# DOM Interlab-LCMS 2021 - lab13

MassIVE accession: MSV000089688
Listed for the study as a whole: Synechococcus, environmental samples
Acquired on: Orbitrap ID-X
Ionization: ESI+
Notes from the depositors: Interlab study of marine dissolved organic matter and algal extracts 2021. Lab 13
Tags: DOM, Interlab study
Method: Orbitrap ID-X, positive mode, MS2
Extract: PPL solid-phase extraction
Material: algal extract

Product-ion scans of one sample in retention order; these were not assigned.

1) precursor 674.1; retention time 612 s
674.1:100 509.1:2 406.7:4 405.7:23 388.6:7 387.6:30 364.6:2 332.9:2 251.5:3 234.8:2 233.4:3 173.5:9 142.2:2 139.7:2 138.2:2 137.2:54 112.3:2 107.0:2

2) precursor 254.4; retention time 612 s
254.4:14 254.4:20 222.4:5 198.3:41 194.3:100 173.5:10 173.5:3 166.3:18 138.2:2 69.1:4

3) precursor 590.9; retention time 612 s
591.0:10 573.8:20 556.8:6 555.8:11 493.8:8 365.6:100 330.6:8 329.6:24 328.6:18 327.6:30 311.6:22 292.3:5 271.5:13 237.5:24 224.3:6 219.4:6 212.8:5 191.5:5 173.5:7 156.4:5 146.9:4 146.9:6 146.8:10 146.8:6 109.2:8 93.5:6 81.2:8

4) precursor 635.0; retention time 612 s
607.1:4 600.9:13 599.9:52 581.9:15 374.7:5 373.7:19 356.6:23 355.6:100 299.6:14 281.5:5 263.5:19 245.5:10 185.2:4 173.5:24 173.5:6 155.3:6 141.3:6 138.0:3 121.2:6 109.2:8 98.0:3 97.2:8 95.2:8 83.2:5 81.2:9

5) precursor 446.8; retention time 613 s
446.8:95 446.7:6 446.7:3 420.1:3 353.7:3 349.6:3 271.3:3 250.9:3 246.4:4 205.9:3 195.3:3 178.3:6 173.6:5 173.5:23 170.1:3 150.3:3 150.2:4 136.2:100 135.3:4 125.2:3 109.2:4 106.9:2 81.2:3 79.8:2 76.3:3 70.2:2 69.0:2

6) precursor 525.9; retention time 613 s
525.8:15 491.8:8 368.0:5 329.6:16 328.6:100 327.6:33 311.6:9 272.5:27 271.5:11 237.5:9 176.0:5 173.5:37 173.5:17 160.9:5 159.9:5 144.4:6 135.3:10 121.2:6 109.2:9 95.2:10 95.1:7 89.1:6 84.0:5 77.9:5

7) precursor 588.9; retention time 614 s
554.8:11 553.8:26 343.4:3 328.6:27 327.6:100 272.5:6 271.5:34 253.5:6 235.4:4 217.4:5 207.4:3 173.5:5 173.5:7 121.2:2 109.2:5 97.2:4 95.2:3 83.2:3 81.2:3

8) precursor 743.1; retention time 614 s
565.7:3 539.8:3 482.9:3 482.8:37 481.9:6 481.8:100 481.8:2 465.7:3 452.6:3 327.3:3 314.6:6 313.6:37 257.5:3 246.1:3 243.4:43 211.3:3 187.3:11 173.5:7 169.3:6 156.1:2 151.2:4 146.9:4 146.8:4 146.8:4 144.6:3 141.2:7 123.2:25 95.2:7 92.5:2 89.3:2 83.2:3

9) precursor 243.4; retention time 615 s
229.4:100 224.9:4 208.9:4 194.1:4 193.3:12 175.3:29 173.5:51 168.9:4 165.3:26 162.8:3 157.3:17 147.3:68 123.2:12 121.2:8 119.2:16 105.2:13 97.2:9 95.2:8 91.1:10 81.2:20 76.9:3 67.1:7

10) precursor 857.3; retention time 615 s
705.5:13 640.1:10 530.6:11 480.8:59 479.8:87 429.5:11 351.8:10 313.4:11 310.6:19 309.5:89 246.4:20 245.4:100 235.4:26 228.8:11 227.4:60 213.9:10 189.3:13 173.6:15 173.5:85 173.5:17 171.3:18 146.3:9 142.7:8 138.3:8 135.9:8 122.2:10 118.9:8 113.3:8 109.0:5 107.1:6

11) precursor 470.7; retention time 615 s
470.7:100 454.7:5 453.7:18 438.7:2 436.6:2 426.7:3 425.7:13 421.6:9 409.6:10 408.6:44 393.6:5 380.6:2 376.6:3 347.5:2 318.5:12 317.5:70 286.4:6 285.4:39 258.4:6 257.4:39 243.4:2 173.5:3

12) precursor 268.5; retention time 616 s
268.5:100 268.4:5 225.4:2 224.4:3 222.4:2 222.4:11 217.1:2 212.3:7 191.3:6 173.5:4 173.5:16 173.5:3 167.2:2 166.3:2 162.5:2 105.7:2 104.2:2 95.2:3 92.0:2 87.9:2
